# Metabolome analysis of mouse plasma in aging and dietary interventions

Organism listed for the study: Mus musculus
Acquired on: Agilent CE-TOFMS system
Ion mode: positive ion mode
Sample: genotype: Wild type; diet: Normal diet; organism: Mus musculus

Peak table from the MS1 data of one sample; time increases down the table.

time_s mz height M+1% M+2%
602 87.082 2.6e3 - -
604 64.984 2.6e3 - -
606 59.050 2.8e3 - -
608 66.024 9.1e3 - -
608 64.979 2.5e3 - -
609 107.069 4.4e3 - -
609 68.019 4.2e3 - -
610 425.213 6.5e3 - -
610 165.003 2.5e3 - -
611 66.936 3.4e3 - -
612 151.090 4.3e3 - -
613 134.997 4.7e3 - -
615 66.230 8.4e3 - -
615 66.662 4.3e3 - -
615 67.266 2.8e3 - -
615 97.202 2.5e3 - -
616 66.625 4.7e3 - -
616 87.081 2.6e3 - -
618 68.999 5.4e3 - -
618 83.149 3.1e3 - -
620 162.991 3.8e3 - -
620 165.059 2.9e3 - -
620 135.002 4.5e3 - -
620 67.021 3.2e3 - -
621 162.995 2.7e3 - -
622 66.024 9.1e3 - -
622 68.018 3.8e3 - -
623 425.213 6.3e3 - -
623 66.352 6.2e3 - -
623 68.023 3.9e3 - -
624 64.018 4.6e3 - -
626 106.087 2.8e3 - -
627 151.144 9.1e3 - -
627 175.146 4.1e3 - -
627 134.997 2.9e3 - -
628 60.082 8.9e3 - -
628 107.073 4.0e3 - -
628 183.211 2.6e3 - -
628 152.130 3.4e3 - -
629 65.888 1.1e4 - -
629 75.079 6.5e3 - -
629 66.634 4.5e3 - -
629 68.075 2.6e3 - -
629 51.105 2.6e3 - -
630 457.353 2.8e3 - -
630 66.024 8.6e3 - -
632 66.893 3.5e3 - -
632 135.002 5.5e3 - -
632 116.986 5.2e3 - -
632 117.010 3.2e3 - -
632 84.962 2.6e3 - -
633 162.991 4.4e3 - -
634 369.295 4.0e3 - -
634 425.213 6.7e3 - -
634 97.212 2.6e3 - -
634 385.291 2.5e3 - -
635 68.023 3.8e3 - -
635 66.997 3.4e3 - -
636 65.874 1.1e4 - -
636 66.427 5.8e3 - -
637 457.354 2.8e3 - -
638 74.136 2.5e3 - -
639 369.301 4.4e3 - -
640 297.246 2.7e3 - -
640 165.003 2.5e3 - -
641 66.644 4.2e3 - -
641 64.979 2.6e3 - -
642 141.111 4.3e3 - -
642 57.052 4.2e3 - -
642 151.090 3.8e3 - -
643 66.870 3.4e3 - -
643 87.080 2.8e3 - -
644 87.046 2.6e3 - -
645 114.062 3.5e3 - -
646 297.239 2.7e3 - -
646 74.136 2.6e3 - -
646 66.019 8.9e3 - -
646 66.474 5.4e3 - -
646 68.996 5.1e3 - -
646 297.246 2.6e3 - -
647 65.893 1.1e4 - -
648 64.020 4.2e3 - -
648 457.346 2.8e3 - -
649 66.286 7.0e3 - -
649 67.233 3.0e3 - -
650 134.997 3.6e3 - -
651 65.977 9.0e3 - -
651 66.470 5.4e3 - -
651 67.200 3.1e3 - -
651 377.322 3.1e3 - -
651 51.106 2.6e3 - -
652 65.940 1.0e4 - -
656 66.028 9.0e3 - -
656 97.171 7.3e3 - -
656 147.363 4.8e3 - -
656 147.398 4.0e3 - -
656 74.135 3.4e3 - -
656 84.077 3.0e3 - -
658 135.002 4.9e3 - -
658 68.020 4.0e3 - -
658 66.945 3.4e3 - -
659 66.893 3.6e3 - -
659 66.870 3.5e3 - -
659 457.353 2.8e3 - -
660 93.052 2.5e3 - -
664 107.073 3.9e3 - -
665 66.277 7.2e3 - -
666 288.254 7.0e3 - -
666 66.160 1.3e4 - -
666 66.028 8.9e3 - -
666 316.287 3.6e3 - -
667 147.112 3.7e3 - -
668 66.601 4.6e3 - -
669 107.069 3.7e3 - -
669 162.991 3.6e3 - -
669 84.963 3.2e3 - -
669 67.026 3.1e3 - -
670 457.347 2.8e3 - -
672 425.213 7.0e3 - -
672 162.996 3.5e3 - -
672 64.018 4.4e3 - -
674 65.968 9.2e3 - -
674 68.019 4.1e3 - -
674 165.003 2.8e3 - -
676 66.024 8.5e3 - -
676 107.073 3.8e3 - -
676 297.245 2.6e3 - -
678 66.230 8.4e3 - -
678 67.181 3.6e3 - -
680 66.926 3.3e3 - -
681 66.028 8.6e3 - -
682 66.540 5.0e3 - -
682 457.347 2.6e3 - -
683 65.986 9.0e3 - -
683 67.026 3.4e3 - -
684 66.371 6.3e3 - -
684 68.998 5.3e3 - -
684 117.010 2.8e3 - -
684 93.052 2.5e3 - -
684 64.980 2.8e3 - -
686 66.408 5.9e3 - -
686 107.069 3.9e3 - -
686 66.959 3.1e3 - -
686 377.330 3.3e3 - -
686 297.246 2.5e3 - -
688 66.206 9.4e3 - -
689 68.023 3.9e3 - -
689 66.827 3.6e3 - -
690 66.319 6.9e3 - -
690 162.995 3.2e3 - -
690 67.266 2.7e3 - -
690 182.033 2.7e3 - -
691 297.239 2.7e3 - -
692 87.081 2.6e3 - -
692 197.229 2.5e3 - -
694 68.018 3.6e3 - -
694 487.359 3.2e3 - -
695 66.455 5.6e3 - -
696 135.002 4.9e3 - -
696 165.059 3.2e3 - -
696 385.291 2.7e3 27 -
697 117.006 2.5e3 - -
698 97.173 3.9e3 - -
699 114.067 1.0e4 - -
699 51.106 2.7e3 - -
700 369.302 4.4e3 - -
700 66.634 4.4e3 - -
700 67.238 3.0e3 - -
701 66.978 3.3e3 - -
702 125.039 2.5e3 - -
702 68.021 4.1e3 - -
702 97.170 3.8e3 - -
702 67.209 3.0e3 - -
702 90.057 2.8e3 - -
703 66.493 5.2e3 - -
703 164.984 2.6e3 - -
704 66.691 4.1e3 - -
705 134.997 4.6e3 - -
705 97.216 2.5e3 - -
706 107.073 4.2e3 - -
707 97.173 3.8e3 - -
708 123.056 4.9e3 - -
708 66.253 7.6e3 - -
708 68.017 4.0e3 - -
710 135.002 4.8e3 - -
710 74.136 2.6e3 - -
712 66.709 4.0e3 - -
712 125.039 2.7e3 - -
712 425.213 6.9e3 - -
712 377.323 3.5e3 - -
713 68.021 4.1e3 - -
713 83.149 3.1e3 - -
715 97.216 2.5e3 - -
716 117.010 2.7e3 - -
716 421.354 2.6e3 - -
717 64.019 3.8e3 - -
717 297.239 2.8e3 - -
717 67.304 2.7e3 - -
718 170.094 7.2e3 - -
720 67.181 3.3e3 - -
720 64.017 3.9e3 - -
721 66.851 3.7e3 - -
721 67.030 3.1e3 - -
722 68.023 3.8e3 - -
722 64.975 2.7e3 - -
722 425.220 6.8e3 - -
723 151.090 4.5e3 - -
723 162.995 3.3e3 - -
724 66.596 4.7e3 - -
724 66.997 3.5e3 - -
724 66.973 3.4e3 - -
724 66.959 3.2e3 - -
724 162.991 3.1e3 - -
725 66.540 5.0e3 - -
725 369.295 4.0e3 - -
726 66.643 4.2e3 - -
726 117.010 2.8e3 - -
726 97.171 7.1e3 - -
726 83.149 3.2e3 - -
727 191.142 3.8e3 - -
727 165.003 2.6e3 - -
728 457.346 2.6e3 - -
729 67.389 2.5e3 - -
730 66.024 8.9e3 - -
730 66.455 5.5e3 - -
730 66.639 4.4e3 - -
731 66.295 6.9e3 - -
731 66.926 3.3e3 - -
732 64.975 2.6e3 - -
732 51.106 2.5e3 - -
733 65.850 1.2e4 - -
734 68.998 5.5e3 - -
734 457.353 2.9e3 - -
735 197.224 2.5e3 - -
736 87.080 2.7e3 - -
736 83.149 2.8e3 - -
737 65.963 9.2e3 - -
739 116.986 4.4e3 - -
739 84.961 2.8e3 - -
740 162.991 3.7e3 - -
742 87.042 3.4e3 - -
742 134.997 5.5e3 - -
744 68.016 4.4e3 - -
745 297.239 2.8e3 - -
746 425.215 6.2e3 - -
746 162.995 3.7e3 - -
746 64.980 2.6e3 - -
746 67.394 2.5e3 - -
746 66.662 4.3e3 - -
747 67.026 3.3e3 - -
748 66.258 7.5e3 - -
748 117.011 2.7e3 - -
748 66.465 5.3e3 - -
750 425.220 6.8e3 - -
754 66.559 4.8e3 - -
756 162.990 3.3e3 - -
757 267.229 2.5e3 - -
758 65.883 1.1e4 - -
758 67.332 2.7e3 - -
759 67.021 3.1e3 - -
759 117.011 2.6e3 - -
762 66.940 3.4e3 - -
762 162.996 2.9e3 - -
762 66.502 5.3e3 - -
763 116.986 4.6e3 - -
764 67.247 2.8e3 - -
764 93.052 2.5e3 - -
765 66.578 4.7e3 - -
765 165.003 2.7e3 - -
766 66.474 5.7e3 - -
766 65.813 1.2e4 - -
768 162.991 4.4e3 - -
768 182.033 2.8e3 - -
770 107.073 4.3e3 - -
770 66.230 8.2e3 - -
774 116.108 4.5e3 - -
774 83.149 2.9e3 - -
776 66.983 3.3e3 - -
778 135.002 5.3e3 - -
778 385.292 2.8e3 - -
778 66.484 5.3e3 - -
778 68.021 4.2e3 - -
779 66.024 8.8e3 - -
780 65.996 8.5e3 - -
782 97.171 5.5e3 - -
782 377.330 3.4e3 31 -
782 146.119 2.7e3 - -
782 66.531 5.1e3 - -
783 66.954 3.4e3 - -
784 66.568 4.9e3 - -
785 68.998 5.5e3 - -
785 297.239 2.7e3 - -
786 64.017 4.1e3 - -
786 162.990 3.8e3 - -
786 84.962 3.3e3 - -
786 67.011 3.2e3 - -
786 165.059 3.5e3 - -
786 64.975 2.7e3 - -
788 64.019 3.5e3 - -
792 65.972 9.2e3 - -
792 385.291 2.7e3 - -
794 68.017 4.1e3 - -
795 118.062 2.9e3 - -
796 425.213 6.1e3 - -
796 66.502 5.1e3 - -
796 66.658 4.3e3 - -
796 117.010 2.7e3 - -
797 134.997 4.4e3 - -
798 67.314 2.6e3 - -
799 66.813 3.6e3 - -
800 66.371 6.3e3 - -
800 297.245 2.5e3 - -
800 67.290 2.5e3 - -
801 66.230 8.1e3 - -
801 107.069 3.8e3 - -
801 83.149 2.7e3 - -
801 68.075 2.7e3 - -
802 139.051 4.9e3 - -
802 77.048 6.5e3 - -
803 98.022 2.6e3 - -
805 134.996 4.3e3 - -
805 67.238 2.9e3 - -
806 116.997 4.7e3 - -
806 66.912 3.2e3 - -
806 66.738 4.1e3 - -
807 65.939 9.5e3 - -
807 67.276 2.7e3 - -
808 425.213 6.2e3 - -
810 67.030 3.1e3 - -
810 425.220 6.7e3 - -
812 116.986 4.2e3 - -
812 297.239 2.9e3 - -
813 97.211 2.5e3 - -
814 68.020 3.9e3 - -
814 135.002 5.1e3 - -
815 66.728 4.2e3 - -
816 66.404 5.8e3 - -
817 161.140 3.6e3 - -
818 97.171 7.3e3 - -
818 83.149 3.0e3 - -
820 67.167 3.3e3 - -
821 425.213 6.2e3 - -
822 425.220 6.8e3 - -
823 66.841 3.8e3 - -
824 66.465 5.6e3 - -
824 51.106 2.6e3 - -
825 65.925 9.6e3 - -
829 369.301 4.4e3 - -
830 87.080 2.9e3 - -
831 117.010 2.8e3 - -
832 138.582 4.0e3 - -
832 83.149 2.7e3 - -
832 385.299 2.6e3 - -
834 107.072 3.9e3 - -
834 68.072 2.8e3 - -
835 68.020 4.0e3 - -
836 66.512 5.1e3 - -
836 162.995 3.4e3 - -
838 66.700 4.0e3 - -
838 66.738 4.1e3 - -
839 385.291 2.6e3 - -
840 65.836 1.2e4 - -
840 165.059 3.4e3 - -
842 67.026 3.6e3 - -
842 67.361 2.5e3 - -
843 457.353 2.9e3 - -
844 67.290 2.9e3 - -
844 97.216 2.5e3 - -
845 165.002 2.5e3 - -
846 267.228 2.5e3 - -
847 64.018 4.6e3 - -
847 152.586 2.7e3 - -
848 134.997 5.7e3 - -
848 66.964 3.3e3 - -
848 117.010 3.2e3 - -
849 84.962 2.9e3 - -
850 309.177 2.6e3 - -
850 385.299 2.5e3 - -
852 66.230 8.0e3 - -
852 144.140 6.0e3 - -
852 66.024 8.7e3 - -
852 68.022 4.0e3 - -
852 67.025 3.1e3 - -
854 66.333 6.6e3 - -
854 107.072 3.6e3 - -
856 116.986 5.0e3 - -
856 66.657 4.4e3 - -
856 130.157 4.4e3 - -
856 164.984 2.7e3 - -
858 66.160 1.3e4 - -
858 107.069 3.7e3 - -
858 66.888 3.3e3 - -
858 64.980 2.7e3 - -
862 66.804 3.6e3 - -
864 65.976 9.2e3 - -
864 66.314 7.2e3 - -
866 385.291 2.6e3 - -
867 65.902 9.8e3 - -
868 66.418 5.8e3 - -
869 135.002 6.0e3 - -
